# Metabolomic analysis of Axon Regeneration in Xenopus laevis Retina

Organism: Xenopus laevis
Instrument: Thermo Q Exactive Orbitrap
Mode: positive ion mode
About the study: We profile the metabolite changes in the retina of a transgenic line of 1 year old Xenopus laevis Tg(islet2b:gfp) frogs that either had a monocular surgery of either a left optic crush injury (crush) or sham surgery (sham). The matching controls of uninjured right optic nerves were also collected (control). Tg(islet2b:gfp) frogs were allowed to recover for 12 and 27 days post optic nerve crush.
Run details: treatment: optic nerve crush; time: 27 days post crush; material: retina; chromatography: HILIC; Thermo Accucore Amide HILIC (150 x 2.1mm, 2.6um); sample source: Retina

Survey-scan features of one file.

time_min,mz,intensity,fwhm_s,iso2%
2.21,421.3160,1.2e6,4,-
2.21,312.2887,1.2e6,4,-
2.21,321.1300,1.2e6,5,-
2.21,240.1798,1.2e6,4,-
2.21,608.3832,1.2e6,4,-
2.21,409.1822,1.2e6,4,-
2.21,203.1749,1.1e6,4,-
2.21,483.1640,1.1e6,4,-
2.21,314.3043,1.1e6,5,-
2.21,493.3120,1.1e6,4,-
2.21,553.3121,1.1e6,4,-
2.21,708.4871,1.1e6,4,-
2.21,348.3251,1.1e6,4,-
2.21,270.2783,1.1e6,4,-
2.21,631.2992,1.1e6,4,-
2.21,195.1222,1.1e6,4,-
2.21,212.1487,1.0e6,4,-
2.21,478.2916,1.0e6,4,-
2.21,75.1003,1.0e6,4,-
2.21,526.4299,9.5e5,4,-
2.21,208.1174,9.5e5,4,-
2.21,95.0607,9.3e5,4,-
2.21,371.0911,9.3e5,4,-
2.21,641.3641,9.2e5,4,-
2.21,482.4037,9.1e5,4,-
2.21,116.1070,9.0e5,4,-
2.21,527.2731,8.9e5,4,35
2.21,111.0917,8.9e5,4,-
2.21,313.3202,8.9e5,4,-
2.21,155.1441,8.8e5,4,-
2.21,242.2835,8.7e5,4,-
2.21,331.2080,8.7e5,4,-
2.21,296.2938,8.6e5,4,-
2.21,196.2055,8.6e5,4,-
2.21,119.1178,8.5e5,4,-
2.21,366.2910,8.5e5,4,-
2.21,742.4479,8.4e5,4,-
2.21,587.2730,8.4e5,5,45
2.21,509.2861,8.3e5,5,-
2.21,497.2344,8.2e5,5,-
2.21,130.1588,8.2e5,4,-
2.21,372.2580,8.0e5,4,-
2.21,330.2263,8.0e5,4,-
2.21,308.2421,7.9e5,4,-
2.21,160.1328,7.8e5,7,-
2.21,449.2859,7.8e5,4,-
2.21,437.2344,7.8e5,4,-
2.21,685.3904,7.7e5,4,-
2.21,81.0452,7.7e5,4,-
2.21,144.9818,7.6e5,5,-
2.21,239.1482,7.6e5,5,-
2.21,277.1040,7.5e5,5,-
2.21,460.2678,7.5e5,4,-
2.21,374.3406,7.5e5,5,-
2.21,195.1487,7.4e5,5,-
2.21,393.2847,7.4e5,5,-
2.21,215.1248,7.4e5,5,-
2.21,472.3617,7.4e5,4,-
2.21,268.2109,7.4e5,4,-
2.21,123.0790,7.4e5,4,-
2.21,675.3248,7.3e5,5,38
2.21,387.0859,7.2e5,5,-
2.21,182.1899,7.2e5,4,-
2.21,338.2598,7.2e5,4,-
2.21,438.3776,7.1e5,4,-
2.21,270.3146,7.0e5,4,-
2.21,625.3902,7.0e5,4,-
2.21,285.2892,6.9e5,4,-
2.21,498.3986,6.8e5,4,-
2.21,537.3383,6.7e5,4,-
2.21,69.0453,6.5e5,6,-
2.21,443.3330,6.5e5,4,-
2.21,652.4091,6.4e5,4,-
2.21,543.2469,6.3e5,4,-
2.21,132.0030,6.2e5,4,-
2.21,179.0633,6.2e5,5,-
2.21,173.0781,6.2e5,4,-
2.21,484.1673,6.1e5,5,-
2.21,233.0779,6.1e5,6,-
2.21,313.1975,6.0e5,4,-
2.21,786.4738,6.0e5,4,-
2.21,512.4143,6.0e5,4,-
2.21,251.1846,6.0e5,5,-
2.21,342.1007,6.0e5,7,-
2.21,416.2840,5.8e5,5,-
2.21,271.2736,5.7e5,5,-
2.21,454.3723,5.6e5,4,-
2.21,541.2604,5.6e5,5,-
2.21,330.3144,5.6e5,4,-
2.21,615.3251,5.6e5,4,-
2.21,302.2834,5.5e5,7,-
2.21,296.2423,5.5e5,4,-
2.21,100.1123,5.5e5,4,-
2.21,542.4246,5.5e5,4,-
2.21,449.3472,5.4e5,4,-
2.21,483.2471,5.3e5,4,-
2.21,173.1069,5.3e5,5,-
2.21,394.3516,5.3e5,4,-
2.21,570.4559,5.2e5,4,-
2.21,148.0964,5.2e5,6,-
2.21,571.2987,5.2e5,4,-
2.21,153.1382,5.1e5,4,-
2.21,114.1278,5.1e5,4,-
2.21,91.0544,5.1e5,4,-
2.21,146.9800,5.0e5,7,-
2.21,581.3643,4.9e5,4,-
2.21,121.0162,4.9e5,5,-
2.21,429.3173,4.9e5,6,-
2.21,254.2834,4.9e5,5,-
2.21,244.1900,4.8e5,4,-
2.21,71.0820,4.8e5,4,-
2.21,481.2604,4.7e5,4,-
2.21,752.5131,4.7e5,4,-
2.21,410.3464,4.7e5,3,-
2.21,340.3200,4.7e5,5,-
2.21,719.3519,4.7e5,7,-
2.21,258.2783,4.7e5,4,-
2.21,516.3880,4.7e5,4,-
2.21,614.4823,4.6e5,4,-
2.21,468.3880,4.4e5,4,-
2.21,127.1228,4.4e5,5,-
2.21,115.1230,4.4e5,4,-
2.21,193.1808,4.4e5,5,-
2.21,453.1660,4.3e5,7,-
2.21,499.2207,4.3e5,7,-
2.21,556.4403,4.3e5,4,-
2.21,696.4352,4.3e5,5,-
2.21,459.3277,4.3e5,4,-
2.21,506.3230,4.3e5,5,-
2.21,424.3617,4.2e5,4,-
2.21,484.3830,4.1e5,4,-
2.21,440.3566,4.0e5,4,-
2.21,312.3615,4.0e5,4,-
2.21,405.0522,4.0e5,5,-
2.21,336.2731,4.0e5,4,-
2.21,121.9743,3.8e5,4,-
2.21,299.3052,3.8e5,4,-
2.21,405.2600,3.7e5,5,-
2.21,495.0890,3.7e5,5,-
2.21,400.3044,3.6e5,6,-
2.21,396.3309,3.6e5,5,-
2.21,158.1536,3.6e5,5,-
2.21,415.3016,3.6e5,7,-
2.21,368.3511,3.5e5,5,-
2.21,188.1640,3.5e5,5,-
2.21,391.1921,3.5e5,6,-
2.21,326.2526,3.5e5,4,-
2.21,219.0944,3.4e5,5,-
2.21,525.2864,3.4e5,4,-
2.21,434.2652,3.4e5,6,-
2.21,277.0767,3.4e5,6,-
2.21,430.2422,3.3e5,5,-
2.21,773.4423,3.3e5,5,-
2.21,272.2939,3.3e5,5,-
2.21,487.3590,3.3e5,5,-
2.21,334.2860,3.3e5,6,-
2.21,301.0742,3.3e5,9,-
2.21,796.5390,3.2e5,6,-
2.21,572.4348,3.2e5,4,-
2.21,462.2966,3.1e5,6,-
2.21,763.3769,3.1e5,6,-
2.21,479.0941,3.1e5,3,-
2.21,144.1380,3.1e5,9,-
2.21,139.0499,3.1e5,8,-
2.21,380.3357,3.1e5,5,-
2.21,342.2111,3.0e5,6,-
2.21,469.3913,3.0e5,7,-
2.21,108.0808,3.0e5,6,-
2.21,439.2206,2.9e5,5,-
2.21,528.4089,2.9e5,4,-
2.21,629.3123,2.9e5,5,-
2.21,129.1385,2.9e5,4,-
2.21,299.1204,2.9e5,9,-
2.21,569.3121,2.9e5,4,-
2.21,669.4162,2.9e5,6,-
2.21,440.4086,2.9e5,6,-
2.21,613.3383,2.8e5,6,-
2.21,560.4139,2.8e5,5,-
2.21,480.2885,2.8e5,5,-
2.21,280.1899,2.8e5,6,-
2.21,503.3537,2.7e5,3,-
2.21,401.2861,2.7e5,5,-
2.21,557.1775,2.7e5,7,-
2.21,366.3202,2.7e5,6,-
2.21,428.3357,2.7e5,5,-
2.21,708.5094,2.7e5,7,-
2.21,97.0763,2.6e5,7,-
2.21,585.2865,2.6e5,5,-
2.21,214.2159,2.6e5,7,-
2.21,462.2404,2.6e5,5,-
2.21,703.3772,2.6e5,5,-
2.21,370.3668,2.5e5,5,-
2.21,633.2958,2.5e5,5,-
2.21,174.1485,2.5e5,5,-
2.21,659.3506,2.5e5,5,-
2.21,303.1406,2.5e5,4,-
2.21,200.2003,2.5e5,5,-
2.21,172.1691,2.5e5,7,-
2.21,550.3490,2.4e5,4,-
2.21,452.3204,2.4e5,6,-
